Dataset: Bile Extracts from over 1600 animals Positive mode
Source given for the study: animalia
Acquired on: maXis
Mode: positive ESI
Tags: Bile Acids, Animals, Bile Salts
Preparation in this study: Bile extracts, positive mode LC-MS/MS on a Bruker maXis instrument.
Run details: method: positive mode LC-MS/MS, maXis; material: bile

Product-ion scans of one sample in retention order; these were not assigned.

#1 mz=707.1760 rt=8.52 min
[184.0755,68] [189.1282,5] [226.9546,5] [273.1996,5] [342.3092,5]
[355.0622,5] [357.0638,5] [358.0802,6] [371.0978,5] [707.1673,100]

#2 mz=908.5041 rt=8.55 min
[104.1110,9] [146.9840,15] [184.0771,20] [305.9092,7] [305.9782,100]
[306.9778,18] [307.9775,8] [782.5538,9] [783.5582,7] [808.5670,6]

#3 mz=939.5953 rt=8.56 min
[146.9828,1] [184.0743,3] [305.9850,2] [613.5080,1] [661.3868,1]
[661.4207,1] [662.4145,1] [808.5661,1] [937.5737,2] [939.5975,100]

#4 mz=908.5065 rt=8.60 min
[146.9831,15] [184.0727,20] [305.9831,100] [306.9843,30] [307.9779,14]
[599.5078,9] [723.4957,11] [782.5724,9] [783.5707,15] [908.5092,16]

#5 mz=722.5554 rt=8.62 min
[125.0025,2] [184.0434,5] [184.0753,47] [185.0787,4] [190.0963,2]
[305.2617,3] [308.2889,2] [341.3059,4] [539.5099,2] [722.5588,100]

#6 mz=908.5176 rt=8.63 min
[146.9834,10] [184.0707,20] [303.9884,17] [304.9792,7] [305.8967,10]
[305.9762,100] [306.8533,7] [306.9837,30] [599.5118,7] [782.5713,16]

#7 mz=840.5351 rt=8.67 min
[125.0046,4] [146.9849,12] [184.0743,100] [185.0837,6] [577.5096,6]
[599.4865,5] [654.6082,5] [723.4841,9] [778.6197,4] [782.5748,16]

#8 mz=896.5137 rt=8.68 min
[104.0932,7] [146.9814,14] [303.9701,14] [305.9808,100] [306.9810,24]
[325.0139,6] [478.3434,7] [555.1926,6] [782.5527,11] [808.5840,7]

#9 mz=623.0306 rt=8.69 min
[351.9575,17] [393.9715,27] [415.9720,17] [455.9814,23] [475.9699,20]
[475.9968,17] [477.9902,37] [540.0016,100] [558.0216,30] [623.0309,80]

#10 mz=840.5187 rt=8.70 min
[146.9869,15] [184.0744,100] [185.0797,7] [599.4971,10] [654.6252,5]
[723.4860,7] [724.5007,3] [782.5060,5] [782.5692,13] [783.5671,6]

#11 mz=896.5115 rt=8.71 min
[146.9838,15] [184.0797,13] [305.8850,6] [305.9773,100] [306.9801,30]
[307.9855,9] [723.4807,8] [782.5667,5] [808.5906,7] [896.5115,10]

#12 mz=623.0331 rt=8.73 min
[331.9621,15] [393.9726,21] [413.9749,18] [415.9730,15] [455.9912,22]
[475.9886,29] [477.9919,31] [540.0080,100] [558.0102,31] [623.0351,82]

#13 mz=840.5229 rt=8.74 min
[146.9837,18] [184.0739,100] [185.0813,11] [577.5121,7] [599.5161,9]
[600.5103,7] [654.6310,6] [723.4738,10] [782.5692,21] [783.5724,11]

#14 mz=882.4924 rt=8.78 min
[104.1091,6] [146.9828,11] [184.0757,5] [303.9890,10] [305.9815,100]
[306.9760,23] [307.9815,5] [437.1665,5] [553.3932,5] [882.4958,16]

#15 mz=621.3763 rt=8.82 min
[263.1975,12] [313.1791,100] [314.1836,26] [393.9678,11] [475.9993,10]
[477.9796,17] [540.0068,49] [553.3844,53] [554.3855,16] [558.0147,18]

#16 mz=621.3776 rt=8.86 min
[313.1808,92] [314.1761,20] [393.9705,18] [413.9790,17] [415.9693,18]
[477.9891,40] [540.0069,100] [553.3959,46] [554.3929,21] [558.0203,26]

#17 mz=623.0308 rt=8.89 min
[255.0876,18] [313.1806,78] [393.9659,23] [455.9900,23] [475.9954,35]
[477.9912,55] [540.0082,85] [553.3903,42] [558.0106,34] [623.0303,100]

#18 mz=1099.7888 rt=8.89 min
[184.0738,5] [313.1168,5] [313.1757,43] [553.2650,7] [553.3920,100]
[554.3901,24] [555.3957,8] [569.3730,6] [782.5276,6] [796.5697,7]

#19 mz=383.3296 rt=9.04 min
[109.1076,17] [121.1098,11] [133.1056,15] [157.1071,9] [161.0946,10]
[175.1133,24] [191.1759,8] [229.1500,10] [247.2457,21] [383.3244,100]

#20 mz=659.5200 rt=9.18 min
[109.1031,4] [178.9100,3] [321.2304,5] [339.2921,4] [377.2775,4]
[656.4533,4] [656.4910,11] [657.4053,6] [657.5133,15] [659.5130,100]

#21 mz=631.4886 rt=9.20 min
[226.9548,4] [249.1365,3] [313.2615,8] [319.2175,16] [320.2252,4]
[375.2508,7] [591.4322,3] [629.3804,13] [629.4583,12] [631.4819,100]

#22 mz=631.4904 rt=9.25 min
[158.9711,9] [319.2241,14] [320.2173,9] [373.2352,7] [375.2416,9]
[586.5134,9] [629.2853,7] [629.3773,47] [629.4711,24] [631.4992,100]

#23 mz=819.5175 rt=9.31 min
[146.9837,14] [184.0750,31] [185.0876,8] [598.3660,9] [707.3679,9]
[762.4489,100] [763.3347,10] [763.4519,57] [764.4715,11] [819.5223,15]

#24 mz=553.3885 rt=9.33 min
[142.9372,11] [298.3018,8] [298.3511,18] [299.3484,13] [313.1790,59]
[314.1792,12] [550.6205,100] [551.3934,11] [551.6241,47] [553.3824,10]

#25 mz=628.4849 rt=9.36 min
[158.9541,5] [226.9526,6] [263.0991,7] [560.3745,8] [560.4985,100]
[561.4730,27] [561.5075,41] [562.4966,12] [563.4858,8] [626.5185,5]

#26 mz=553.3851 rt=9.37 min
[298.3505,11] [299.1824,6] [313.1878,30] [314.1773,10] [315.1799,11]
[550.6251,100] [551.5001,8] [551.5529,11] [551.6260,63] [553.3871,26]

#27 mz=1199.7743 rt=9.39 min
[783.5518,3] [796.5820,4] [1197.7499,5] [1199.7771,100]

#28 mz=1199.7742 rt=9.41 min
[413.1801,3] [563.2203,3] [566.2498,3] [568.9726,3] [1197.7457,6]
[1199.7690,100]

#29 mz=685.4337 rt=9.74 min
[685.4337,100]

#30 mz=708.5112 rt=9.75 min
[439.1998,21] [495.2592,51] [496.2615,16] [551.2813,23] [551.3268,100]
[552.3119,23] [552.3442,21] [607.3833,48] [608.3880,23] [663.4614,29]

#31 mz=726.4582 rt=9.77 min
[685.4315,100] [686.4352,44] [687.4391,11]

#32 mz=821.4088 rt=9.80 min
[158.1953,6] [158.9657,18] [226.9301,6] [226.9531,20] [615.5045,19]
[616.4951,8] [685.3239,12] [685.4357,100] [686.4185,29] [687.4239,11]

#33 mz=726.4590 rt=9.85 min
[685.4338,100] [686.4361,46] [687.4394,13]

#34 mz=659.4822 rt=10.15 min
[158.9672,9] [218.9123,6] [551.3359,7] [589.4554,7] [590.5440,7]
[591.3886,11] [591.4923,100] [592.3305,6] [592.4954,50]

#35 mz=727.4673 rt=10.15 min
[226.9532,8] [591.4936,37] [592.4227,7] [592.4991,25] [593.4872,5]
[685.4366,100] [686.4399,35] [687.4421,12] [725.5599,13] [725.5844,14]

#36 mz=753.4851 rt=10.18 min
[158.9671,5] [219.0632,3] [278.9556,3] [617.3705,4] [617.4092,5]
[617.5093,100] [618.3790,3] [618.5125,58] [619.5159,12] [750.4679,3]

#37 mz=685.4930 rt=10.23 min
[225.0454,5] [226.0499,4] [226.9518,6] [239.0959,4] [301.2103,5]
[359.0289,8] [617.4230,14] [617.5123,100] [618.5091,32] [619.5178,12]

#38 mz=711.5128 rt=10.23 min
[327.2364,8] [551.3039,4] [573.4110,3] [643.3237,3] [643.3912,4]
[643.5267,100] [644.3625,4] [644.5265,36] [645.5093,11] [645.5529,7]

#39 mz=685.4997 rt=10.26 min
[148.1232,5] [226.9537,5] [299.0613,6] [301.1975,7] [355.0697,5]
[553.3387,5] [617.3149,6] [617.5107,100] [618.5187,38] [619.5223,15]

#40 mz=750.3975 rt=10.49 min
[617.5106,11] [709.3854,100] [710.3901,55] [711.2493,5] [711.3187,9]
[711.3819,53] [712.2153,4] [712.3654,11] [712.4033,11] [713.4020,5]

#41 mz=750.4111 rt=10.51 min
[382.2130,4] [617.5076,9] [693.3604,9] [709.2040,5] [709.3769,100]
[710.2599,4] [710.3832,52] [711.1631,3] [711.3787,76] [712.3851,22]

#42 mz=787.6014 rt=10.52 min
[146.9821,8] [184.0753,100] [185.0858,6] [211.0903,7] [226.9534,15]
[353.2083,8] [353.2330,7] [721.5496,18] [729.4458,6] [785.5844,10]

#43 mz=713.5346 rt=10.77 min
[165.1155,6] [327.2302,6] [329.2314,5] [339.2962,5] [643.4788,5]
[645.4745,14] [645.5455,100] [646.5507,42] [648.5767,5] [649.0298,5]

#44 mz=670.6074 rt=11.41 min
[501.0020,4] [670.6082,100]

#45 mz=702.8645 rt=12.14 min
[158.9658,41] [221.9691,2] [226.9523,100] [227.9489,5] [228.9624,2]
[294.9380,10] [333.1972,2] [362.9205,5] [365.1324,3] [430.9025,2]

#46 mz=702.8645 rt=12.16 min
[158.9625,29] [218.9220,2] [226.8731,3] [226.9525,100] [227.9301,3]
[227.9569,4] [294.9370,10] [362.9222,9] [430.8794,3]

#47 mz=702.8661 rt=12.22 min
[158.9670,24] [226.9530,100] [227.9549,3] [294.9416,3] [362.9264,12]
[430.9103,4]

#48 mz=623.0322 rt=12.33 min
[331.9559,15] [393.9636,22] [413.9772,19] [415.9709,19] [455.9882,25]
[475.9974,28] [477.9928,48] [540.0028,100] [541.0234,16] [558.0101,31]

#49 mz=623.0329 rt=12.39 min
[331.9528,15] [393.9735,24] [413.9792,11] [415.9742,21] [455.9871,19]
[475.9925,26] [477.9863,37] [540.0057,99] [558.0170,29] [623.0320,100]

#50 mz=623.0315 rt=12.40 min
[331.9508,15] [393.9671,26] [413.9784,22] [415.9719,17] [455.9896,13]
[475.9914,27] [477.9900,35] [540.0045,100] [558.0137,25] [623.0326,75]

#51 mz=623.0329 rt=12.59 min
[331.9548,18] [393.9698,26] [415.9711,15] [455.9874,21] [475.9920,25]
[477.9889,45] [540.0052,100] [541.0053,14] [558.0151,31] [623.0292,89]

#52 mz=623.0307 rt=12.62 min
[331.9536,14] [393.9690,25] [413.9748,13] [415.9693,13] [455.9902,22]
[475.9949,24] [477.9895,38] [540.0093,100] [558.0157,32] [623.0322,85]

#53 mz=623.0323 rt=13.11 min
[393.9707,26] [413.9766,18] [415.9702,16] [455.9854,21] [475.9967,27]
[477.9903,43] [540.0054,100] [541.0080,13] [558.0187,32] [623.0327,86]

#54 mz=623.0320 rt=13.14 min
[331.9525,14] [393.9708,28] [413.9759,19] [415.9713,17] [455.9876,20]
[475.9959,26] [477.9889,45] [540.0071,97] [558.0187,34] [623.0302,100]

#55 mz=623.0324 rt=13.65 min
[331.9552,13] [393.9704,30] [413.9798,15] [415.9667,15] [455.9848,24]
[475.9898,25] [477.9872,39] [540.0040,100] [558.0179,40] [623.0332,98]

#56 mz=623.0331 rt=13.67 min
[331.9550,14] [393.9719,21] [413.9770,15] [415.9716,14] [455.9882,24]
[475.9962,23] [477.9883,39] [540.0060,100] [558.0166,31] [623.0334,95]
